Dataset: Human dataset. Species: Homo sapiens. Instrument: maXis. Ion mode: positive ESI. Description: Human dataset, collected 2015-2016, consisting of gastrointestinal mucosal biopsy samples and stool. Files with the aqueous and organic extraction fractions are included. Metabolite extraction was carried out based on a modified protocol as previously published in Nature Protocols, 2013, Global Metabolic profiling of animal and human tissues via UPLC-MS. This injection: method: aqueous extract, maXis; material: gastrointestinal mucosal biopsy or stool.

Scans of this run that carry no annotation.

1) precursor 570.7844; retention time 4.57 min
big peaks [over 30%]: [129.1018 136.0736 226.1170 227.1032 565.2949]
mid-size peaks [10 to 30%]: [120.0780 155.0795 158.0933 173.1271 193.0947 248.1602 304.1621 308.1725 318.1435 389.2509 401.2144 419.1891 566.3009]

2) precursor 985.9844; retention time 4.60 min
big peaks [over 30%]: [129.1009 223.1075 282.1778 300.1917 367.1568 399.2564 511.2126]
mid-size peaks [10 to 30%]: [115.0839 120.0773 181.0936 199.1060 227.1000 286.1710 349.1422 454.1942 493.2037 566.3643 567.2398]

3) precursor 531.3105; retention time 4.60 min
big peaks [over 30%]: [129.1012 136.0742 175.1203 498.3388 499.3376]
mid-size peaks [10 to 30%]: [104.0526 110.0695 120.0778 156.1124 173.1272 183.1449 189.0856 211.1405 217.0803 230.0770 276.1630 292.1718 481.3081]

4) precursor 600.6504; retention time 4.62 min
big peaks [over 30%]: [120.0798 129.1016 159.0922 170.0591 213.0844 244.0909]
mid-size peaks [10 to 30%]: [110.0708 155.0817 173.1277 183.1474 185.1636 186.1246 187.0730 214.1175 226.1174 244.1646 260.1916 357.2472]

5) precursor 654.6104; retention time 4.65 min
big peaks [over 30%]: [129.1018 136.0748 155.0819 227.1010 242.1838 336.1543 337.1513]
mid-size peaks [10 to 30%]: [120.0801 172.1056 182.0796 197.1306 199.1071 226.1178 228.1061 233.1642 311.2070 339.2017 389.2531]

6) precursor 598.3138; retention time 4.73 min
big peaks [over 30%]: [102.0564 120.0783 136.0738 171.1485 199.1429 213.0862 417.7131 551.2885]
mid-size peaks [10 to 30%]: [159.1122 201.1225 215.1393 226.1120 226.1624 227.1034 240.1506 255.1555 284.1432 369.1848]

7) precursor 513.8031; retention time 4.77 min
big peaks [over 30%]: [102.0672 111.0545 120.0817 124.0827 129.1026 133.0848 144.0738 157.0955 166.0882 166.1052 169.1004 173.1323 177.1093 182.1261 193.0070 199.1779 251.0746 412.9036]

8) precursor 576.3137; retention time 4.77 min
big peaks [over 30%]: [110.0700 120.0803 129.1003 171.1124 185.1635 209.1015]
mid-size peaks [10 to 30%]: [121.0828 186.1678 187.1085 197.1221 204.1341 213.1586 223.1561 270.1806 343.1645 345.1714 480.2174 554.2872]

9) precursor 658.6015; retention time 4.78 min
big peaks [over 30%]: [129.1022 199.1061 227.1016]
mid-size peaks [10 to 30%]: [102.0537 120.0793 127.0860 136.0757 155.0819 193.0982 200.1100 213.0870 230.1490 294.1781 318.1462 355.1970 419.1862 483.2863 582.3536]

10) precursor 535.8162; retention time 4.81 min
big peaks [over 30%]: [129.1014 133.0858 144.0759 166.0923 177.1113 221.1383]
mid-size peaks [10 to 30%]: [110.0712 120.0771 124.0793 127.0877 155.0960 159.1047 188.1016 199.1116 251.1216 277.0942 330.1850 513.7785]

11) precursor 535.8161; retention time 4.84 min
big peaks [over 30%]: [104.0566 120.0806 124.0805 129.1008 133.0847 143.0933 177.1100 187.1045 188.1037 196.0789 203.1446 229.1239 241.1567 275.1025 345.7130 363.9691 372.2026 493.2838]

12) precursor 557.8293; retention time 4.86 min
big peaks [over 30%]: [133.0847 144.0754 166.0886 177.1115 188.1018 221.1386]
mid-size peaks [10 to 30%]: [102.0675 120.0794 129.1011 146.0893 168.1042 210.1142 232.1255 265.1653 391.1962 523.2645 535.2848]
small peaks [up to 10%]: [507.2749]

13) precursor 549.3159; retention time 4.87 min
big peaks [over 30%]: [102.0678 133.0842 144.0758 177.1109]
mid-size peaks [10 to 30%]: [110.0727 129.1011 131.0669 146.0938 155.0974 166.0888 175.0981 178.1141 188.1034 199.1257 221.1390]
small peaks [up to 10%]: [134.0913 159.0939 375.1963]

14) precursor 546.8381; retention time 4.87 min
big peaks [over 30%]: [102.0666 120.0807 133.0849 144.0741 177.1104]
mid-size peaks [10 to 30%]: [110.0722 129.1011 132.0968 146.0923 155.0983 166.0881 171.1123 209.1374 227.1032 228.1380 239.1459 266.1578 349.1921]

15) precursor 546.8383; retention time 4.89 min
big peaks [over 30%]: [102.0671 129.1017 133.0848 155.0983 177.1114]
mid-size peaks [10 to 30%]: [110.0721 120.0804 124.0797 166.0590 173.0942 187.1071 197.1260 209.1387 226.1533 259.1255 373.2732 452.2766 537.2256]

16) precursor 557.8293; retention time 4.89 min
big peaks [over 30%]: [110.0702 120.0802 133.0846 144.0764 169.0957 209.1021 221.1400]
mid-size peaks [10 to 30%]: [129.0995 136.0775 155.0835 166.0894 177.1108 188.1047 189.0443 193.0760 226.1534 322.1839 411.1886]

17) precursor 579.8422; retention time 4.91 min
big peaks [over 30%]: [129.1017 133.0856 144.0762 166.0893 177.1114]
mid-size peaks [10 to 30%]: [102.0669 110.0708 120.0783 155.0987 159.0878 175.0978 178.1116 188.1041 221.1354 226.1161 232.1285 337.1606 523.2663]

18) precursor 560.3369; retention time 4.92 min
big peaks [over 30%]: [124.0800 133.0852]
mid-size peaks [10 to 30%]: [102.0680 129.1035 146.0928 155.0993 168.1085 177.1116 199.1318]
small peaks [up to 10%]: [115.0729 120.0753 130.1104 131.0697 201.1211 202.1287 213.0931 227.1739 485.3018]

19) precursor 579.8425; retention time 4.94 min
big peaks [over 30%]: [133.0860 144.0779 146.0922 155.0955 166.0878 177.1117 221.1344]
mid-size peaks [10 to 30%]: [102.0672 110.0698 120.0792 124.0816 129.0993 131.0703 179.1241 185.1302 311.2055 375.1925 523.2623]

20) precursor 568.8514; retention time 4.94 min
big peaks [over 30%]: [133.0853 177.1104]
mid-size peaks [10 to 30%]: [102.0687 111.0712 120.0797 124.0799 129.1020 134.0878 144.0775 146.0926 166.0919 221.1376 349.1855 419.2205 468.2422 480.2505]
small peaks [up to 10%]: [479.2484 508.2758]

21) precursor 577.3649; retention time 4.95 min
big peaks [over 30%]: [110.0708 120.0813 129.1016 133.0847 177.1098 280.1392 393.2221]
mid-size peaks [10 to 30%]: [141.1002 144.0754 159.0913 166.0888 169.0963 201.1182 249.1266 262.1268 279.1279 298.1380 346.2009]

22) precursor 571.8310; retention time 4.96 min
big peaks [over 30%]: [110.0715 120.0800 129.1007 133.0856 169.0947 177.1122 223.1522 280.1384 365.2241 393.2248]
mid-size peaks [10 to 30%]: [141.1023 144.0782 166.0866 201.1263 209.1037 221.1321 249.1217 476.2542]

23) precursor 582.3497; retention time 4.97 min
big peaks [over 30%]: [133.0849]
mid-size peaks [10 to 30%]: [102.0674 111.0728 120.0780 124.0779 155.0982 175.0991 177.1116]
small peaks [up to 10%]: [117.0906 129.1012 134.0886 144.0738 146.0939 199.1254 219.1266 221.1337 239.1544 242.1795]

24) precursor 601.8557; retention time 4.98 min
big peaks [over 30%]: [133.0854 144.0763 166.0888 177.1109 221.1379]
mid-size peaks [10 to 30%]: [102.0658 122.0635 129.1022 175.0962 178.1156 188.1019 210.1169 213.0828]
small peaks [up to 10%]: [89.0608 124.0813 269.1622 349.1788 523.2637]

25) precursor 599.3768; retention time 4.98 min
big peaks [over 30%]: [133.0855 144.0765 166.0893 177.1114 221.1373]
mid-size peaks [10 to 30%]: [102.0665 122.0640 124.0794 131.0687 175.0968 178.1134 188.0997 199.1261 210.1141 283.1785 419.2192]
small peaks [up to 10%]: [159.1028 347.1657]

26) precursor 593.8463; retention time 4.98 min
big peaks [over 30%]: [133.0852 144.0766 166.0894 177.1117 221.1365]
mid-size peaks [10 to 30%]: [102.0661 124.0803 129.1025 131.0688 133.1148 134.0879 155.0985 175.0945 178.1137 188.1006 232.1234 283.1768 435.2227]

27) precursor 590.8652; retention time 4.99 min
big peaks [over 30%]: [124.0817 133.0850 144.0754 177.1120]
mid-size peaks [10 to 30%]: [102.0667 122.0617 136.0756 143.1174 155.0988 166.0896 178.1136 188.1027 199.1242 221.1364 232.1304]
small peaks [up to 10%]: [153.0751 157.0951 175.0972]

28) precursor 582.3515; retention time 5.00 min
big peaks [over 30%]: [102.0679 124.0804 133.0857 177.1110]
mid-size peaks [10 to 30%]: [129.1038 134.0902 146.0934 155.0978 168.1036 200.1356 221.1379 285.1362 558.0148]
small peaks [up to 10%]: [131.0690 135.1025 185.0916 201.1255 212.1074]

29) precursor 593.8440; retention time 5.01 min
big peaks [over 30%]: [133.0847 144.0759 177.1119]
mid-size peaks [10 to 30%]: [110.0708 120.0795 129.1006 136.0732 159.0935 166.0886 183.1462 201.1225 213.0834 214.1234 219.1083 222.1358 394.1573 419.2284 568.3339]

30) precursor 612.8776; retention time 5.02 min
big peaks [over 30%]: [133.0854 177.1113]
mid-size peaks [10 to 30%]: [102.0665 117.0899 124.0805 144.0745 146.0923 155.0981 166.0890 221.1362]
small peaks [up to 10%]: [110.0698 111.0707 129.1044 131.0692 134.0887 178.1104 265.1637 567.2962]

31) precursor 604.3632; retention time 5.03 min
big peaks [over 30%]: [102.0667 133.0853 177.1101]
mid-size peaks [10 to 30%]: [120.0779 124.0802 131.0713 146.0926 155.0966]
small peaks [up to 10%]: [89.0579 111.0719 113.0592 117.0905 129.1011 133.1107 144.0742 166.0871 175.0980 221.1369]

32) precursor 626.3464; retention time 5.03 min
big peaks [over 30%]: [623.0301 626.3467]
mid-size peaks [10 to 30%]: [133.0849 144.0756 177.1111 624.0318]
small peaks [up to 10%]: [136.0741 166.0893 188.1022 201.1210 221.1379 478.9895 540.0062 541.0075 622.0281 623.3389 623.8455 624.3352]

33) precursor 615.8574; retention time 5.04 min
big peaks [over 30%]: [133.0853 144.0757 177.1113]
mid-size peaks [10 to 30%]: [102.0668 120.0796 124.0803 129.1028 131.0699 134.0870 146.0929 155.0830 155.0989 166.0891 175.0966 188.1030 221.1395 611.3219]
small peaks [up to 10%]: [178.1150]

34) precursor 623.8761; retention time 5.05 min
big peaks [over 30%]: [622.0368]
mid-size peaks [10 to 30%]: [540.0116]
small peaks [up to 10%]: [393.9742 455.9910 475.9978 477.9941 558.0220]

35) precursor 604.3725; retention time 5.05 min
big peaks [over 30%]: [133.0871 177.1139]
mid-size peaks [10 to 30%]: [102.0680 120.0841 124.0817 129.1027 134.0923 144.0756 146.0953 155.1014 221.1391]
small peaks [up to 10%]: [110.0735 117.0883 169.0987 178.1182 283.1792 598.2329 601.8339]

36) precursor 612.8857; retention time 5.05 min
big peaks [over 30%]: [133.0874 177.1137]
mid-size peaks [10 to 30%]: [102.0698 124.0814 129.1044 144.0794 146.0943 155.1004 166.0902 199.1264 221.1401]
small peaks [up to 10%]: [120.0841 134.0912 157.0983 175.0991 211.1415 219.1195 454.2246]

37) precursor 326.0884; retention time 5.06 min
big peaks [over 30%]: [291.1194 326.0883]
mid-size peaks [10 to 30%]: [244.0337 249.0843 250.0902 285.0603 292.1211]
small peaks [up to 10%]: [209.0641 215.0847 223.0796 245.0394 246.0320 251.0945 258.0482 271.1089 290.1114 309.0608 311.0569]

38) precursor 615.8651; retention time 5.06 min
big peaks [over 30%]: [129.1034 133.0877 134.0880 144.0765 146.0941 166.0895 177.1138 221.1396]
mid-size peaks [10 to 30%]: [102.0665 120.0796 155.0990 188.1016 226.1198 227.1007 260.1992 388.2335 435.2207 507.2722]

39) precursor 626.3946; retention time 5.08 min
big peaks [over 30%]: [133.0893 177.1166 623.0489 624.0536]
mid-size peaks [10 to 30%]: [102.0699 124.0834 155.1026 541.0203]
small peaks [up to 10%]: [111.0748 144.0781 146.0966 178.1210 221.1442 413.9893 456.9978 479.0109 540.0165 559.0289]

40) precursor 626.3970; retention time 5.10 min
big peaks [over 30%]: [133.0892 623.0493 624.0498]
mid-size peaks [10 to 30%]: [102.0701 177.1163 541.0249]
small peaks [up to 10%]: [110.0720 111.0764 124.0838 129.1065 134.0901 146.0973 155.1021 415.9828 477.0100 479.0080 540.0233 622.0443]

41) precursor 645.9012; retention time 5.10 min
big peaks [over 30%]: [133.0889 144.0802 166.0937 177.1165 221.1438]
mid-size peaks [10 to 30%]: [102.0697 124.0838 129.1057 134.0916 155.1033 178.1196 188.1063 644.0247]
small peaks [up to 10%]: [113.0610 146.0952 175.0997 199.1238 244.1024]

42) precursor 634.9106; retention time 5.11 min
big peaks [over 30%]: [110.0732 120.0864 124.0854 133.0900 134.0950 144.0812 155.1029 177.1167 188.1044 221.1441]
mid-size peaks [10 to 30%]: [102.0700 129.1057 146.1008 166.0911 199.1253 212.1065 287.1523 396.2388]

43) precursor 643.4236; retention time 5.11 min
big peaks [over 30%]: [133.0887 144.0803 166.0957 177.1159]
mid-size peaks [10 to 30%]: [102.0711 110.0721 124.0836 129.1051 131.0833 134.0954 155.1010 178.1227 188.1074 210.1216 219.1342 221.1440 226.1586 602.0391]

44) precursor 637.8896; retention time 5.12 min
big peaks [over 30%]: [120.0844 133.0885 144.0828 166.0919 175.1006 177.1186]
mid-size peaks [10 to 30%]: [102.0687 110.0747 130.1041 155.1015 213.0931 214.0828 221.1428 241.0912 394.2241 412.2053 602.0383 615.3143]

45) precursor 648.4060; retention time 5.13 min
big peaks [over 30%]: [102.0694 133.0881 177.1156]
mid-size peaks [10 to 30%]: [124.0835 146.0972 155.1010 168.1097 221.1419]
small peaks [up to 10%]: [89.0598 110.0737 111.0753 129.1046 131.0729 136.0780 144.0797 166.0921 175.1018 183.1140]

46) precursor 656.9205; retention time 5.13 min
big peaks [over 30%]: [133.0881 144.0798 177.1163]
mid-size peaks [10 to 30%]: [124.0834 146.0965 155.1022 166.0923 188.1062 199.1263 221.1411]
small peaks [up to 10%]: [102.0695 113.0620 134.0913 178.1204 219.1269 243.1533 393.2105 639.3592]

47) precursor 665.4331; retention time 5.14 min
big peaks [over 30%]: [133.0891 144.0796 166.0921 177.1156 221.1429 622.0406]
mid-size peaks [10 to 30%]: [102.0705 124.0837 155.1028 188.1071]
small peaks [up to 10%]: [129.1054 178.1180 210.1190 243.1264 375.2036 419.2335 540.0148 623.0479]

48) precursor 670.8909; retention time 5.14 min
big peaks [over 30%]: [670.8906]
mid-size peaks [10 to 30%]: [133.0884 144.0796 177.1139]
small peaks [up to 10%]: [134.0916 166.0934 178.1189 188.1058 221.1441 232.1311 254.1451 265.1695 551.3150 621.3799 623.0473 667.3788 667.8821 668.3787]

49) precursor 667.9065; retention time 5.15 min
big peaks [over 30%]: [133.0870 144.0786 166.0914 177.1141 622.0367]
mid-size peaks [10 to 30%]: [102.0682 124.0815 129.1054 146.0956 155.0991 175.0995 178.1162 188.1046 199.1288 210.1188 221.1424 623.0382]
small peaks [up to 10%]: [120.0816]

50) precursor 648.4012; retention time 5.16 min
big peaks [over 30%]: [133.0881 177.1130]
mid-size peaks [10 to 30%]: [102.0679 110.0709 111.0738 120.0803 124.0812 129.1031 144.0757 146.0947 155.1020 173.0934 201.1241 221.1413 645.8558]
small peaks [up to 10%]: [215.1500 487.2461 613.3476]

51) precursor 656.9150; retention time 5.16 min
big peaks [over 30%]: [133.0869 177.1149]
mid-size peaks [10 to 30%]: [102.0691 120.0798 124.0830 129.1021 144.0761 155.1001 166.0908 175.1192 201.1074 201.1261 210.1172 221.1423 236.1369 602.0419]
small peaks [up to 10%]: [181.1092 611.3271]

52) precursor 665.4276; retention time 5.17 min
big peaks [over 30%]: [133.0875 177.1140 622.0360]
mid-size peaks [10 to 30%]: [102.0673 120.0820 129.1032 144.0790 155.0984 166.0913 175.0996 188.1102 210.1243 221.1426 265.1691 479.2607 523.2701 540.0048 623.0448]

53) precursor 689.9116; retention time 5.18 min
big peaks [over 30%]: [133.0857 144.0775 166.0894 177.1128]
mid-size peaks [10 to 30%]: [102.0688 129.1030 188.1030 210.1155 221.1394 232.1284]
small peaks [up to 10%]: [124.0814 131.0695 134.0911 155.0986 199.1253 254.1463 265.1656 540.0103]

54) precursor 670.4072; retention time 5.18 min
big peaks [over 30%]: [102.0675 124.0805 133.0858 177.1119]
mid-size peaks [10 to 30%]: [134.0907 146.0935 155.0989 166.0907 168.1043 221.1397 622.0324]
small peaks [up to 10%]: [103.0660 111.0738 129.1004 131.0702 175.0974 199.1230 623.0316]

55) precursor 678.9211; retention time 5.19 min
big peaks [over 30%]: [133.0864 144.0772 177.1125 221.1390]
mid-size peaks [10 to 30%]: [102.0678 124.0807 146.0944 155.0979 166.0901 188.1053 199.1253 265.1652]
small peaks [up to 10%]: [117.0922 120.0796 129.1013 134.0886 175.0972 178.1131]

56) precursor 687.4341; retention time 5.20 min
big peaks [over 30%]: [133.0859 144.0777 177.1128]
mid-size peaks [10 to 30%]: [155.0984 166.0894 188.1046 199.1250 210.1184 221.1386]
small peaks [up to 10%]: [129.1011 131.0712 134.0890 178.1130 232.1311 243.1528 265.1628 308.1750 540.0034]

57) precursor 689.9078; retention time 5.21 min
big peaks [over 30%]: [102.0677 133.0851 144.0757 155.0992 166.0890 177.1110]
mid-size peaks [10 to 30%]: [113.0588 146.0929 168.1046 188.1023 210.1175 221.1379 602.0201]
small peaks [up to 10%]: [124.0808 131.0696 134.0871 232.1317 540.0122]

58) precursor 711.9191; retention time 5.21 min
big peaks [over 30%]: [133.0848 144.0755 166.0895 177.1107 188.1015 210.1165]
mid-size peaks [10 to 30%]: [124.0826 173.0925 175.0949 221.1380 232.1287]
small peaks [up to 10%]: [110.0708 120.0791 132.0996 145.0962 199.1259 243.1483 254.1413]

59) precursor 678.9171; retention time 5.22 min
big peaks [over 30%]: [102.0662 133.0849 177.1125 427.1797]
mid-size peaks [10 to 30%]: [111.0881 129.1009 144.0737 166.0901 168.1081 187.0759 187.1073 188.1004 213.0824 283.1408 343.1619 368.1298 622.0172 639.3510]

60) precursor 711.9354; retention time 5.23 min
big peaks [over 30%]: [133.0880 144.0786 166.0924 177.1147]
mid-size peaks [10 to 30%]: [110.0736 129.1053 134.0916 146.0944 175.0975 188.1045 201.1256 210.1212 215.1405 221.1416 232.1333 243.1552]
small peaks [up to 10%]: [136.0766 276.1619]

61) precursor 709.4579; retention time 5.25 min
big peaks [over 30%]: [133.0872 144.0790 177.1153]
mid-size peaks [10 to 30%]: [102.0674 124.0812 129.1026 166.0930 188.1065 210.1213 221.1420]
small peaks [up to 10%]: [110.0719 132.1030 159.0927 187.1454 201.1239 217.0853 232.1323 265.1681]

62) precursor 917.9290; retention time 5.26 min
big peaks [over 30%]: [129.1065 172.1211 217.1444]
mid-size peaks [10 to 30%]: [136.0803 166.0914 212.1100 218.1467 230.1215 245.1399 297.2020 325.1972]
small peaks [up to 10%]: [169.1031 223.1152 226.1267 227.1108 612.3189 618.3383 740.4180]

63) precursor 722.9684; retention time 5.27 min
big peaks [over 30%]: [133.0900 177.1169]
mid-size peaks [10 to 30%]: [124.0839 144.0810 146.0981 155.1045 166.0950 175.1012 178.1198 188.1096 199.1296 221.1451]
small peaks [up to 10%]: [102.0700 117.0962 129.1056 243.1608 265.1753 373.1993]

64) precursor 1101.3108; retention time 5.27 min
big peaks [over 30%]: [217.1443]
mid-size peaks [10 to 30%]: [129.1066 136.0798 172.1212 212.1097 218.1471 245.1397 740.4180]
small peaks [up to 10%]: [155.0863 166.0918 200.1450 227.1113 230.1219 297.2006 324.1664 325.1983 612.3171 618.3367]

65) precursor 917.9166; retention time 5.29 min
big peaks [over 30%]: [129.1051 172.1188 217.1416]
mid-size peaks [10 to 30%]: [136.0785 166.0893 212.1076 218.1438 230.1183 245.1366 297.1977]
small peaks [up to 10%]: [155.0844 223.1117 226.1232 227.1080 325.1927 612.3111 618.3292 740.4084]

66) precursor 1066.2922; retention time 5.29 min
big peaks [over 30%]: [292.0841 305.1042 431.1490 465.1375 536.1767]
mid-size peaks [10 to 30%]: [104.0549 129.1051 230.1183 235.0595 256.1334 362.2147 363.1237 408.1171 432.1501 466.1413 467.1346 485.2438 932.4935]

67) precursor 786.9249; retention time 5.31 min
big peaks [over 30%]: [129.1043 136.0781 166.0885 172.1175 217.1404]
mid-size peaks [10 to 30%]: [120.0826 155.0839 169.0993 212.1062 215.1423 223.1105 226.1226 227.1063 230.1178 244.1332 245.1358 297.1969 325.1914]

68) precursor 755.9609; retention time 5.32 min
big peaks [over 30%]: [133.0877 144.0784 166.0919 177.1144 188.1066 221.1415]
mid-size peaks [10 to 30%]: [124.0833 175.0973 210.1187 232.1326 265.1680 309.1935]
small peaks [up to 10%]: [102.0684 113.0594 129.1047 146.0952 155.1017 657.3826]

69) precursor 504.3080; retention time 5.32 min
big peaks [over 30%]: [133.0876 144.0788 177.1149]
mid-size peaks [10 to 30%]: [102.0695 124.0831 131.0617 146.0941 188.1052 221.1429]
small peaks [up to 10%]: [134.0898 152.0587 155.0995 166.0918 189.0455 196.0898 210.1188 233.0742 437.2484]

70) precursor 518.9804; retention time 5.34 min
big peaks [over 30%]: [133.0866 144.0774 177.1137]
mid-size peaks [10 to 30%]: [102.0684 122.0639 124.0811 146.0937 152.0608 155.0994 166.0909 174.0722 188.1043 210.1150 221.1395 437.2391]
small peaks [up to 10%]: [391.1928 393.2138 481.2697]

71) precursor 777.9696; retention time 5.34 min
big peaks [over 30%]: [129.1031 133.0869 144.0776 166.0906 177.1128]
mid-size peaks [10 to 30%]: [110.0732 120.0833 136.0768 186.1251 187.1459 188.1038 221.1399 232.1296 244.0939 260.1076 265.1673 373.1924 726.4355]

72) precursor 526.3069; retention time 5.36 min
big peaks [over 30%]: [133.0864 144.0777 166.0912 177.1133 221.1406]
mid-size peaks [10 to 30%]: [102.0680 147.0388 152.0597 160.0465 178.1158 188.1040 210.1185 233.0739 331.1794]
small peaks [up to 10%]: [155.0992 277.0940 419.2281 479.2516]

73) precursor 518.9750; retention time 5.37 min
big peaks [over 30%]: [102.0665 133.0855 144.0768 177.1121]
mid-size peaks [10 to 30%]: [124.0804 146.0927 155.0993 166.0909 178.1161 188.1006 221.1370]
small peaks [up to 10%]: [111.0723 134.0910 168.1059 210.1143 284.1353 437.2338 481.2549]

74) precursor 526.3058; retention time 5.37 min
big peaks [over 30%]: [133.0855 144.0767 146.0940 177.1111]
mid-size peaks [10 to 30%]: [102.0668 124.0797 166.0905 188.1026 221.1388 393.2093 481.2601]
small peaks [up to 10%]: [131.0686 134.0889 138.0307 168.1047 178.1154 210.1142 349.1806]
